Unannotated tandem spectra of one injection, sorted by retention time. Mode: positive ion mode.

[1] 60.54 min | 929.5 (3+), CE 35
1966.4|0.31,1945.8|0.36,1027.1|0.40,1026.5|0.69,991.6|0.34,990.9|0.79,941.5|0.42,874.7|1.00,806.5|0.31,735.4|0.32.

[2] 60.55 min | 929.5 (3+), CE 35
1997.0|0.12,1989.2|0.21,1987.7|0.14,1985.8|0.18,1984.8|1.00,1974.8|0.15,1970.9|0.86,1959.0|0.15,1918.5|0.16,1913.1|0.29.

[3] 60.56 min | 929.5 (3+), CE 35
1999.3|0.21,1996.0|1.00,1983.2|0.12,1981.9|0.32,1888.8|0.05,1311.5|0.05,1026.7|0.19,991.4|0.20,874.7|0.16,806.5|0.06.

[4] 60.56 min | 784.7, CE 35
771.8|0.98,768.5|0.54,767.5|0.88,759.3|0.84,755.3|1.00,745.4|0.80,739.4|0.57,550.4|0.58.

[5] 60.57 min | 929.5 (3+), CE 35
1989.0|0.12,1971.2|0.36,1957.5|0.38,1950.0|1.00,1946.7|0.38,1937.4|0.12,1926.3|0.18,1871.2|0.11,991.0|0.14,874.5|0.10.

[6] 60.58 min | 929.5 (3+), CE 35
1994.9|1.00,1994.1|0.13,1991.1|0.31,1987.8|0.12,1966.3|0.30,1928.4|0.49,1896.6|0.44,1026.8|0.20,990.9|0.24,874.6|0.30.

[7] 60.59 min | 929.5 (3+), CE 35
1997.8|0.12,1989.3|0.08,1986.6|0.05,1976.9|0.10,1968.2|0.79,1966.2|1.00,1962.7|0.43,1931.5|0.04,1890.3|0.10,1866.6|0.18.

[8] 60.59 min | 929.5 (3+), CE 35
1993.6|0.53,1985.2|0.42,1983.1|0.60,1981.3|0.35,1977.5|0.34,1973.7|0.73,1937.2|0.43,1026.8|0.74,991.3|1.00,875.0|0.68.

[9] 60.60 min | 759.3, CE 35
749.4|0.85,746.9|1.00,743.2|0.69,740.2|0.99,726.3|0.83,724.4|0.56,720.5|0.56.

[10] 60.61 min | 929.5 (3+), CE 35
1997.9|0.25,1987.2|0.90,1984.9|0.74,1982.8|0.57,1981.3|1.00,1978.2|0.60,1973.7|0.32,1954.5|0.44,1950.9|0.40,1943.3|0.53.

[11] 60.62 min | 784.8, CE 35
773.3|0.93,770.9|0.81,739.2|0.67,734.3|1.00.

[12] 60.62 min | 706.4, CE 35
696.7|0.24,695.1|1.00,693.3|0.57,692.2|0.16,677.9|0.14,666.6|0.12,587.9|0.10,576.8|0.13,550.4|0.09,405.9|0.13.

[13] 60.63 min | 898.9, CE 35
887.2|0.41,882.8|0.40,881.0|0.38,874.7|0.35,864.9|0.36,863.6|0.40,835.3|0.47,816.2|0.42,811.6|0.45,810.5|1.00.

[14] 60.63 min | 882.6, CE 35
871.1|0.88,867.1|0.60,863.4|0.83,854.2|0.50,850.1|0.83,810.5|1.00,785.8|0.50,770.7|0.58.

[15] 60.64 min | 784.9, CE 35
769.5|1.00,739.3|0.77.

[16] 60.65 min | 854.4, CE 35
844.2|0.41,843.1|0.25,841.5|0.38,838.3|0.33,837.2|0.49,835.8|0.34,811.4|0.68,810.5|1.00,805.7|0.31,405.9|0.46.

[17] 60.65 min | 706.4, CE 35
696.3|0.08,695.0|1.00,692.4|0.10,691.4|0.08,683.7|0.17,682.4|0.09,681.7|0.07,673.6|0.07,405.9|0.12.

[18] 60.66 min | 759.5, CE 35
750.3|0.47,747.9|0.45,747.1|1.00,745.2|0.53,739.3|0.28,736.5|0.26,734.7|0.45,697.4|0.28.

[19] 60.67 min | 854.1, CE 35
844.5|0.24,843.1|0.21,841.7|0.81,839.2|0.24,830.2|0.31,825.4|0.46,811.7|0.63,810.5|1.00,805.3|0.32,795.3|0.46.

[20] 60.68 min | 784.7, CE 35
767.3|0.61,764.7|0.72,762.9|1.00.

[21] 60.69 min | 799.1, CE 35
777.4|0.81,745.7|0.68,738.7|0.78,720.8|1.00.

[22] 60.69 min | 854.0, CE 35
843.0|0.23,812.8|0.28,810.5|1.00,806.4|0.24,802.9|0.63,761.9|0.34,732.8|0.24.

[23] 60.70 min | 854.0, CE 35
837.4|0.22,831.3|0.28,830.1|0.60,821.6|0.28,811.5|0.41,810.5|1.00,805.1|0.46,778.4|0.19,662.7|0.20.

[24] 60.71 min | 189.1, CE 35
171.1|1.00,168.6|0.04,162.5|0.04,161.1|0.05,160.1|0.02,157.7|0.03,145.7|0.05,144.5|0.02,133.0|0.03,75.4|0.05.

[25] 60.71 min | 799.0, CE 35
788.5|0.46,787.5|0.39,785.2|0.41,783.8|0.45,781.5|0.74,779.3|1.00,771.1|0.69,758.2|0.47,755.2|0.82,744.0|0.38.

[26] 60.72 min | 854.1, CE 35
842.3|0.39,837.2|0.62,830.2|0.37,817.6|0.35,811.6|0.82,810.6|1.00,805.4|0.30,793.5|0.37,550.6|0.40,406.0|0.44.

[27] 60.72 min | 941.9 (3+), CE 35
1999.9|0.23,1994.0|1.00,1988.7|0.05,1979.3|0.18,1955.5|0.06,1943.9|0.08,1923.7|0.05,1922.0|0.13,1891.9|0.04,1890.9|0.10.

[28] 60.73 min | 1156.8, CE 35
1138.8|0.39,1137.1|0.37,1134.8|0.24,1121.2|0.23,1102.2|0.18,1093.1|0.18,1085.3|0.31,664.6|0.23,590.1|0.70,411.4|1.00.

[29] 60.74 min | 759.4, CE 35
749.6|0.40,748.4|0.52,747.0|1.00,745.6|0.29,744.9|0.59,740.4|0.43,739.1|0.49,729.4|0.25,726.1|0.30,405.9|0.24.

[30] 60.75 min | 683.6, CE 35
673.4|0.71,671.0|0.58,670.0|0.94,669.1|1.00,667.9|0.83,666.3|0.78,652.2|0.55,616.4|0.47,588.0|0.47,550.5|0.94.

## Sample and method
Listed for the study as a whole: food metagenome, blank sample
Instrument: LTQ-FT (Thermo Fisher Scientific)
Sample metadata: food: Cheese (Parmesan); organism: food metagenome
Dataset: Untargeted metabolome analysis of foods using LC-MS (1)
